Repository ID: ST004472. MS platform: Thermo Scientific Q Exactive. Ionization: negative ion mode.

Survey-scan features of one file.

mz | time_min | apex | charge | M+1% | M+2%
261.979 | 15.21 | 3.3e5 | - | - | -
462.937 | 15.21 | 2.8e5 | - | - | -
472.003 | 15.21 | 2.4e5 | - | - | -
450.980 | 15.22 | 5.7e5 | - | - | -
201.020 | 15.22 | 5.6e5 | - | - | -
390.000 | 15.22 | 5.2e5 | - | - | -
506.900 | 15.22 | 2.0e5 | - | - | -
598.954 | 15.22 | 1.9e5 | - | - | -
484.919 | 15.22 | 1.9e5 | - | - | -
186.038 | 15.22 | 1.7e5 | - | - | -
265.074 | 15.23 | 3.7e5 | - | - | -
424.898 | 15.23 | 1.9e5 | - | - | -
368.976 | 15.23 | 5.4e5 | - | - | -
137.027 | 15.23 | 2.7e5 | - | - | -
267.090 | 15.23 | 2.6e5 | - | - | -
549.951 | 15.23 | 2.2e5 | - | - | -
426.960 | 15.23 | 1.5e5 | - | - | -
176.044 | 15.23 | 1.5e5 | - | - | -
120.016 | 15.24 | 9.3e5 | 1 | 13 | -
180.037 | 15.24 | 8.2e5 | 1 | 22 | -
122.022 | 15.24 | 5.2e5 | - | - | -
127.076 | 15.24 | 5.1e5 | - | - | -
142.075 | 15.24 | 2.9e5 | - | - | -
215.015 | 15.24 | 2.6e5 | - | - | -
117.001 | 15.24 | 2.1e5 | - | - | -
118.051 | 15.24 | 1.8e5 | - | - | -
160.962 | 15.24 | 1.5e5 | - | - | -
410.062 | 15.24 | 1.1e5 | - | - | -
442.017 | 15.24 | 1.1e5 | - | - | -
236.065 | 15.24 | 7.0e5 | 1 | 14 | -
197.048 | 15.24 | 5.5e5 | - | - | -
286.973 | 15.24 | 3.2e5 | - | - | -
278.986 | 15.24 | 2.8e5 | - | - | -
258.047 | 15.24 | 2.2e5 | - | - | -
200.054 | 15.24 | 1.6e5 | - | - | -
92.034 | 15.24 | 1.3e5 | - | - | -
303.033 | 15.24 | 1.1e5 | - | - | -
217.012 | 15.24 | 1.1e5 | - | - | -
222.030 | 15.25 | 2.9e5 | - | - | -
101.024 | 15.25 | 2.6e5 | - | - | -
342.895 | 15.25 | 2.5e5 | - | - | -
402.916 | 15.25 | 2.0e5 | - | - | -
85.999 | 15.25 | 1.9e5 | - | - | -
239.040 | 15.25 | 1.5e5 | - | - | -
111.020 | 15.25 | 1.5e5 | - | - | -
74.023 | 15.25 | 1.2e5 | - | - | -
281.052 | 15.25 | 1.2e5 | - | - | -
239.077 | 15.25 | 1.1e5 | - | - | -
115.040 | 15.25 | 4.4e5 | - | - | -
386.942 | 15.25 | 3.8e5 | - | - | -
101.006 | 15.25 | 2.3e5 | - | - | -
258.987 | 15.25 | 1.7e5 | - | - | -
166.983 | 15.26 | 3.4e5 | - | - | -
76.970 | 15.26 | 2.6e5 | - | - | -
130.060 | 15.26 | 1.6e5 | - | - | -
110.072 | 15.26 | 1.2e5 | - | - | -
262.980 | 15.26 | 1.2e5 | - | - | -
123.048 | 15.26 | 1.1e5 | - | - | -
566.922 | 15.26 | 1.1e5 | - | - | -
146.024 | 15.26 | 1.1e5 | - | - | -
283.029 | 15.26 | 2.4e5 | - | - | -
93.046 | 15.26 | 1.5e5 | - | - | -
141.064 | 15.26 | 1.4e5 | - | - | -
136.051 | 15.26 | 1.4e5 | - | - | -
434.948 | 15.26 | 1.2e5 | - | - | -
320.913 | 15.27 | 2.1e5 | - | - | -
104.035 | 15.27 | 2.0e5 | - | - | -
260.892 | 15.27 | 1.7e5 | - | - | -
516.951 | 15.27 | 1.1e5 | - | - | -
196.994 | 15.28 | 7.8e5 | - | - | -
96.999 | 15.28 | 2.8e5 | - | - | -
235.181 | 15.28 | 1.7e5 | - | - | -
78.981 | 15.28 | 1.1e5 | - | - | -
145.062 | 15.28 | 1.1e5 | - | - | -
96.939 | 15.28 | 2.8e5 | - | - | -
179.976 | 15.28 | 2.7e5 | - | - | -
92.975 | 15.28 | 2.1e5 | - | - | -
304.939 | 15.29 | 2.4e5 | - | - | -
227.005 | 15.29 | 1.5e5 | - | - | -
276.949 | 15.29 | 1.5e5 | - | - | -
344.958 | 15.29 | 1.2e5 | - | - | -
178.895 | 15.29 | 1.1e5 | - | - | -
118.041 | 15.29 | 2.5e5 | - | - | -
329.987 | 15.29 | 1.8e5 | - | - | -
233.086 | 15.29 | 1.8e5 | - | - | -
82.003 | 15.29 | 1.7e5 | - | - | -
185.076 | 15.29 | 1.6e5 | - | - | -
78.937 | 15.29 | 1.1e5 | - | - | -
73.029 | 15.30 | 6.5e5 | - | - | -
96.939 | 15.30 | 2.5e5 | - | - | -
147.068 | 15.30 | 3.0e5 | - | - | -
118.969 | 15.31 | 2.0e5 | - | - | -
179.048 | 15.31 | 1.2e5 | - | - | -
365.031 | 15.32 | 1.2e5 | - | - | -
224.165 | 15.32 | 4.9e5 | - | - | -
82.003 | 15.33 | 2.3e5 | - | - | -
180.977 | 15.33 | 1.8e5 | - | - | -
176.983 | 15.33 | 5.5e5 | - | - | -
222.912 | 15.33 | 3.3e5 | - | - | -
96.938 | 15.33 | 3.2e5 | - | - | -
304.850 | 15.33 | 1.7e5 | - | - | -
298.931 | 15.35 | 6.5e5 | - | - | -
224.999 | 15.35 | 1.1e5 | - | - | -
527.970 | 15.36 | 3.1e5 | - | - | -
98.974 | 15.36 | 2.2e5 | - | - | -
97.000 | 15.36 | 3.4e5 | - | - | -
328.058 | 15.36 | 1.7e5 | - | - | -
162.940 | 15.36 | 1.5e5 | - | - | -
204.970 | 15.37 | 3.8e5 | - | - | -
228.118 | 15.37 | 1.1e5 | - | - | -
74.024 | 15.38 | 1.6e5 | - | - | -
171.102 | 15.38 | 1.1e5 | - | - | -
73.029 | 15.38 | 5.4e5 | - | - | -
85.999 | 15.38 | 3.6e5 | - | - | -
120.016 | 15.38 | 1.8e5 | - | - | -
633.126 | 15.38 | 1.4e5 | - | - | -
119.976 | 15.39 | 1.7e5 | - | - | -
106.041 | 15.39 | 1.2e5 | - | - | -
78.982 | 15.39 | 1.1e5 | - | - | -
83.025 | 15.39 | 5.8e5 | - | - | -
222.915 | 15.39 | 2.2e5 | - | - | -
115.076 | 15.40 | 3.4e5 | - | - | -
101.981 | 15.40 | 2.7e5 | - | - | -
239.040 | 15.40 | 1.5e5 | - | - | -
72.009 | 15.40 | 1.1e5 | - | - | -
220.899 | 15.40 | 1.1e5 | - | - | -
199.170 | 15.40 | 1.8e5 | - | - | -
105.989 | 15.42 | 6.3e5 | - | - | -
116.071 | 15.43 | 7.5e5 | - | - | -
116.972 | 15.43 | 4.7e5 | - | - | -
278.000 | 15.43 | 1.8e5 | - | - | -
223.124 | 15.43 | 1.7e5 | - | - | -
237.952 | 15.43 | 1.3e5 | - | - | -
105.989 | 15.43 | 6.0e5 | - | - | -
115.920 | 15.43 | 1.6e5 | - | - | -
100.009 | 15.43 | 1.2e5 | - | - | -
200.023 | 15.43 | 1.1e5 | - | - | -
76.970 | 15.44 | 2.6e5 | - | - | -
172.958 | 15.44 | 6.3e5 | - | - | -
115.040 | 15.44 | 4.4e5 | 1 | 10 | -
143.107 | 15.44 | 3.9e5 | - | - | -
154.947 | 15.44 | 3.3e5 | - | - | -
99.926 | 15.44 | 2.0e5 | - | - | -
238.910 | 15.44 | 1.4e5 | - | - | -
236.953 | 15.45 | 8.3e5 | - | - | -
235.953 | 15.45 | 2.2e5 | - | - | -
232.979 | 15.45 | 1.3e5 | - | - | -
117.929 | 15.45 | 4.3e5 | - | - | -
76.970 | 15.46 | 2.5e5 | - | - | -
87.045 | 15.46 | 3.1e5 | - | - | -
194.905 | 15.47 | 9.6e5 | - | - | -
138.020 | 15.47 | 4.7e5 | 1 | 10 | -
114.934 | 15.47 | 2.3e5 | - | - | -
156.997 | 15.47 | 1.7e5 | - | - | -
121.014 | 15.47 | 1.2e5 | - | - | -
105.038 | 15.47 | 9.0e5 | - | - | -
99.926 | 15.47 | 2.5e5 | - | - | -
158.939 | 15.48 | 6.9e5 | - | - | -
98.973 | 15.48 | 1.8e5 | - | - | -
85.999 | 15.48 | 4.9e5 | - | - | -
240.947 | 15.48 | 1.2e5 | - | - | -
78.937 | 15.48 | 1.2e5 | - | - | -
118.927 | 15.48 | 1.2e5 | - | - | -
171.139 | 15.49 | 3.0e5 | - | - | -
76.970 | 15.49 | 2.2e5 | - | - | -
73.029 | 15.49 | 5.7e5 | - | - | -
242.080 | 15.50 | 4.5e5 | - | - | -
115.076 | 15.50 | 3.6e5 | - | - | -
195.905 | 15.50 | 1.5e5 | - | - | -
129.092 | 15.51 | 2.1e5 | - | - | -
97.000 | 15.52 | 3.6e5 | - | - | -
105.038 | 15.52 | 8.3e5 | - | - | -
89.024 | 15.52 | 5.1e5 | - | - | -
96.938 | 15.52 | 3.5e5 | - | - | -
283.264 | 15.52 | 1.8e5 | - | - | -
98.025 | 15.53 | 2.7e5 | - | - | -
186.103 | 15.53 | 1.3e5 | - | - | -
87.045 | 15.53 | 2.7e5 | - | - | -
78.936 | 15.53 | 1.3e5 | - | - | -
83.025 | 15.55 | 6.1e5 | - | - | -
223.127 | 15.55 | 1.2e5 | - | - | -
98.974 | 15.55 | 2.5e5 | - | - | -
78.981 | 15.55 | 1.2e5 | - | - | -
138.020 | 15.56 | 5.0e5 | - | - | -
87.045 | 15.56 | 2.8e5 | - | - | -
96.939 | 15.57 | 3.5e5 | - | - | -
116.972 | 15.57 | 2.7e5 | - | - | -
138.020 | 15.59 | 4.0e5 | - | - | -
76.970 | 15.59 | 2.0e5 | - | - | -
115.076 | 15.60 | 3.1e5 | - | - | -
96.939 | 15.60 | 3.6e5 | - | - | -
255.233 | 15.61 | 3.9e5 | - | - | -
134.047 | 15.63 | 7.5e5 | - | - | -
138.020 | 15.63 | 4.3e5 | - | - | -
127.076 | 15.63 | 3.2e5 | - | - | -
305.068 | 15.63 | 2.8e5 | - | - | -
87.045 | 15.63 | 2.5e5 | - | - | -
356.103 | 15.63 | 1.7e5 | - | - | -
138.020 | 15.65 | 4.4e5 | 1 | 6 | -
92.975 | 15.65 | 2.1e5 | - | - | -
116.972 | 15.67 | 2.4e5 | - | - | -
127.076 | 15.68 | 3.4e5 | - | - | -
87.045 | 15.68 | 2.6e5 | - | - | -
98.025 | 15.68 | 2.3e5 | - | - | -
138.020 | 15.69 | 4.5e5 | - | - | -
101.061 | 15.70 | 3.3e5 | - | - | -
98.025 | 15.73 | 2.7e5 | - | - | -
78.937 | 15.73 | 1.2e5 | - | - | -
89.024 | 15.74 | 5.1e5 | - | - | -
138.020 | 15.74 | 4.6e5 | - | - | -
147.067 | 15.74 | 1.7e5 | - | - | -
112.985 | 15.75 | 1.2e5 | - | - | -
101.061 | 15.76 | 3.5e5 | - | - | -
97.000 | 15.76 | 3.6e5 | - | - | -
78.981 | 15.76 | 1.2e5 | - | - | -
251.097 | 15.76 | 1.2e5 | - | - | -
233.086 | 15.77 | 1.3e5 | - | - | -
138.020 | 15.78 | 4.7e5 | - | - | -
96.939 | 15.78 | 3.6e5 | - | - | -
78.936 | 15.79 | 1.3e5 | - | - | -
96.939 | 15.82 | 3.6e5 | - | - | -
96.999 | 15.83 | 3.6e5 | - | - | -
134.895 | 15.83 | 1.9e5 | - | - | -
116.972 | 15.83 | 1.8e5 | - | - | -
78.981 | 15.85 | 1.3e5 | - | - | -
105.989 | 15.86 | 9.0e5 | - | - | -
78.937 | 15.86 | 1.2e5 | - | - | -
97.000 | 15.88 | 3.7e5 | - | - | -
320.047 | 15.88 | 1.2e5 | - | - | -
278.000 | 15.91 | 1.9e5 | - | - | -
293.176 | 15.93 | 6.6e5 | 1 | 19 | -
97.000 | 15.93 | 3.6e5 | - | - | -
140.963 | 15.94 | 9.6e5 | 1 | 4 | -
101.061 | 15.97 | 2.9e5 | - | - | -
116.071 | 15.97 | 6.9e5 | - | - | -
155.065 | 15.98 | 1.1e5 | - | - | -
78.981 | 16.01 | 1.2e5 | - | - | -
96.999 | 16.01 | 3.2e5 | - | - | -
117.019 | 16.02 | 1.3e5 | - | - | -
101.061 | 16.02 | 2.7e5 | - | - | -
141.072 | 16.03 | 6.2e5 | 1 | 4 | -
96.939 | 16.03 | 3.6e5 | - | - | -
140.963 | 16.04 | 7.8e5 | - | - | -
101.061 | 16.05 | 2.8e5 | - | - | -
78.936 | 16.05 | 1.3e5 | - | - | -
612.147 | 16.06 | 1.1e5 | - | - | -
141.069 | 16.06 | 5.6e5 | - | - | -
141.069 | 16.08 | 7.1e5 | - | - | -
611.144 | 16.08 | 4.2e5 | - | - | -
96.999 | 16.08 | 3.6e5 | - | - | -
426.022 | 16.08 | 3.3e5 | - | - | -
141.071 | 16.10 | 6.9e5 | - | - | -
587.978 | 16.11 | 1.2e5 | - | - | -
263.475 | 16.12 | 1.5e5 | - | - | -
306.076 | 16.12 | 5.0e5 | - | - | -
101.061 | 16.14 | 2.7e5 | - | - | -
92.975 | 16.14 | 2.6e5 | - | - | -
140.964 | 16.15 | 6.5e5 | - | - | -
115.003 | 16.15 | 2.7e5 | - | - | -
76.970 | 16.15 | 1.6e5 | - | - | -
78.936 | 16.15 | 1.6e5 | - | - | -
141.070 | 16.16 | 5.8e5 | - | - | -
96.999 | 16.16 | 4.2e5 | - | - | -
78.981 | 16.16 | 1.5e5 | - | - | -
96.939 | 16.17 | 4.5e5 | - | - | -
78.937 | 16.19 | 1.4e5 | - | - | -
141.071 | 16.20 | 5.6e5 | 1 | 5 | -
97.000 | 16.20 | 4.7e5 | - | - | -
78.981 | 16.20 | 1.6e5 | - | - | -
101.024 | 16.21 | 3.0e5 | - | - | -
134.017 | 16.21 | 2.7e5 | - | - | -
482.961 | 16.21 | 1.3e5 | - | - | -
115.003 | 16.22 | 3.1e5 | - | - | -
195.051 | 16.22 | 2.4e5 | - | - | -
96.939 | 16.23 | 4.8e5 | - | - | -
141.069 | 16.23 | 4.7e5 | - | - | -
202.026 | 16.23 | 2.0e5 | - | - | -
114.936 | 16.24 | 1.1e5 | - | - | -
78.936 | 16.25 | 2.0e5 | - | - | -
134.894 | 16.26 | 3.4e5 | - | - | -
198.918 | 16.26 | 3.0e5 | - | - | -
217.003 | 16.26 | 1.4e5 | - | - | -
115.076 | 16.26 | 2.5e5 | - | - | -
136.891 | 16.26 | 1.2e5 | - | - | -
442.016 | 16.27 | 1.1e5 | - | - | -
96.939 | 16.28 | 5.6e5 | - | - | -
168.043 | 16.28 | 2.7e5 | - | - | -
166.014 | 16.28 | 1.4e5 | - | - | -
115.003 | 16.29 | 2.9e5 | - | - | -
101.061 | 16.29 | 2.5e5 | - | - | -
97.001 | 16.30 | 4.5e5 | - | - | -
85.999 | 16.32 | 2.2e5 | - | - | -
87.009 | 16.32 | 2.9e5 | - | - | -
203.023 | 16.32 | 2.7e5 | - | - | -
98.974 | 16.33 | 3.4e5 | - | - | -
521.982 | 16.33 | 2.0e5 | - | - | -
98.024 | 16.34 | 3.1e5 | - | - | -
336.887 | 16.34 | 2.8e5 | - | - | -
71.013 | 16.34 | 1.2e5 | - | - | -
85.029 | 16.34 | 1.9e5 | - | - | -
96.938 | 16.35 | 5.8e5 | - | - | -
173.009 | 16.35 | 2.7e5 | - | - | -
112.012 | 16.35 | 1.3e5 | - | - | -
456.846 | 16.35 | 1.4e5 | - | - | -
178.960 | 16.35 | 1.1e5 | - | - | -
141.069 | 16.36 | 4.4e5 | - | - | -
191.103 | 16.36 | 3.2e5 | - | - | -
92.975 | 16.36 | 2.8e5 | - | - | -
103.040 | 16.37 | 1.2e5 | - | - | -
158.925 | 16.37 | 1.3e5 | - | - | -
87.009 | 16.38 | 2.8e5 | - | - | -
115.076 | 16.38 | 2.4e5 | - | - | -
129.019 | 16.39 | 2.1e5 | - | - | -
72.993 | 16.39 | 1.3e5 | - | - | -
94.972 | 16.39 | 1.1e5 | - | - | -
115.003 | 16.40 | 2.5e5 | - | - | -
96.939 | 16.41 | 5.5e5 | - | - | -
96.999 | 16.41 | 2.0e5 | - | - | -
147.030 | 16.42 | 1.7e5 | - | - | -
80.963 | 16.42 | 1.2e5 | - | - | -
96.938 | 16.45 | 4.8e5 | - | - | -
115.003 | 16.45 | 2.2e5 | - | - | -
434.864 | 16.45 | 1.6e5 | - | - | -
92.975 | 16.45 | 2.6e5 | - | - | -
314.905 | 16.46 | 4.2e5 | - | - | -
78.981 | 16.46 | 1.9e5 | - | - | -
105.038 | 16.47 | 5.7e5 | - | - | -
190.934 | 16.47 | 3.2e5 | - | - | -
129.055 | 16.47 | 2.6e5 | - | - | -
87.009 | 16.47 | 2.9e5 | - | - | -
101.061 | 16.49 | 2.4e5 | - | - | -
97.000 | 16.49 | 5.3e5 | - | - | -
141.070 | 16.49 | 3.7e5 | - | - | -
115.076 | 16.49 | 2.3e5 | - | - | -
140.962 | 16.50 | 3.2e5 | - | - | -
190.934 | 16.50 | 3.2e5 | 1 | 8 | -
96.999 | 16.51 | 3.5e5 | - | - | -
191.102 | 16.51 | 2.4e5 | - | - | -
87.009 | 16.51 | 2.8e5 | - | - | -
92.975 | 16.51 | 2.6e5 | - | - | -
78.937 | 16.51 | 1.9e5 | - | - | -
292.923 | 16.52 | 3.0e5 | - | - | -
191.104 | 16.53 | 3.2e5 | 1 | 7 | -
78.981 | 16.53 | 1.9e5 | - | - | -
412.882 | 16.53 | 2.0e5 | - | - | -
115.003 | 16.54 | 2.0e5 | - | - | -
238.981 | 16.54 | 1.3e5 | 1 | 17 | -
101.061 | 16.55 | 2.6e5 | - | - | -
96.939 | 16.56 | 5.3e5 | - | - | -
140.964 | 16.56 | 3.5e5 | - | - | -
127.076 | 16.56 | 3.5e5 | - | - | -
78.936 | 16.56 | 1.8e5 | - | - | -
190.936 | 16.56 | 3.3e5 | - | - | -
159.965 | 16.57 | 2.0e5 | - | - | -
191.101 | 16.57 | 1.6e5 | - | - | -
196.894 | 16.58 | 3.7e5 | - | - | -
140.964 | 16.59 | 2.7e5 | 1 | 6 | -
78.937 | 16.59 | 1.4e5 | - | - | -
97.000 | 16.60 | 4.9e5 | - | - | -
141.070 | 16.60 | 3.2e5 | 1 | 5 | -
78.981 | 16.60 | 1.7e5 | - | - | -
78.981 | 16.62 | 1.6e5 | - | - | -
134.894 | 16.63 | 2.9e5 | - | - | -
115.076 | 16.63 | 2.0e5 | - | - | -
85.029 | 16.63 | 1.9e5 | - | - | -
96.939 | 16.64 | 4.4e5 | - | - | -
140.962 | 16.64 | 2.9e5 | - | - | -
190.934 | 16.64 | 2.8e5 | - | - | -
92.975 | 16.64 | 2.7e5 | - | - | -
115.076 | 16.64 | 2.3e5 | - | - | -
78.936 | 16.64 | 1.6e5 | - | - | -
115.040 | 16.65 | 5.4e5 | - | - | -
143.107 | 16.65 | 3.2e5 | - | - | -
92.975 | 16.68 | 2.4e5 | - | - | -
87.009 | 16.68 | 2.5e5 | - | - | -
141.071 | 16.68 | 2.4e5 | - | - | -
191.106 | 16.68 | 2.4e5 | - | - | -
78.982 | 16.68 | 1.3e5 | - | - | -
96.939 | 16.69 | 4.4e5 | - | - | -
78.936 | 16.69 | 1.5e5 | - | - | -
140.963 | 16.71 | 3.0e5 | 1 | 5 | -
190.935 | 16.71 | 2.9e5 | 1 | 7 | -
85.999 | 16.71 | 2.9e5 | - | - | -
131.035 | 16.71 | 1.1e5 | - | - | -
96.999 | 16.73 | 4.1e5 | - | - | -
96.938 | 16.73 | 3.5e5 | - | - | -
191.103 | 16.73 | 2.9e5 | - | - | -
141.070 | 16.73 | 2.8e5 | - | - | -
78.981 | 16.73 | 1.4e5 | - | - | -
96.939 | 16.74 | 4.0e5 | - | - | -
92.975 | 16.75 | 2.6e5 | - | - | -
97.000 | 16.75 | 4.2e5 | - | - | -
87.009 | 16.75 | 2.6e5 | - | - | -
96.939 | 16.76 | 4.0e5 | - | - | -
191.105 | 16.77 | 2.8e5 | - | - | -
141.071 | 16.77 | 2.6e5 | - | - | -
213.085 | 16.77 | 1.7e5 | - | - | -
76.970 | 16.79 | 1.8e5 | - | - | -
156.998 | 16.79 | 1.4e5 | - | - | -
101.061 | 16.83 | 2.5e5 | - | - | -
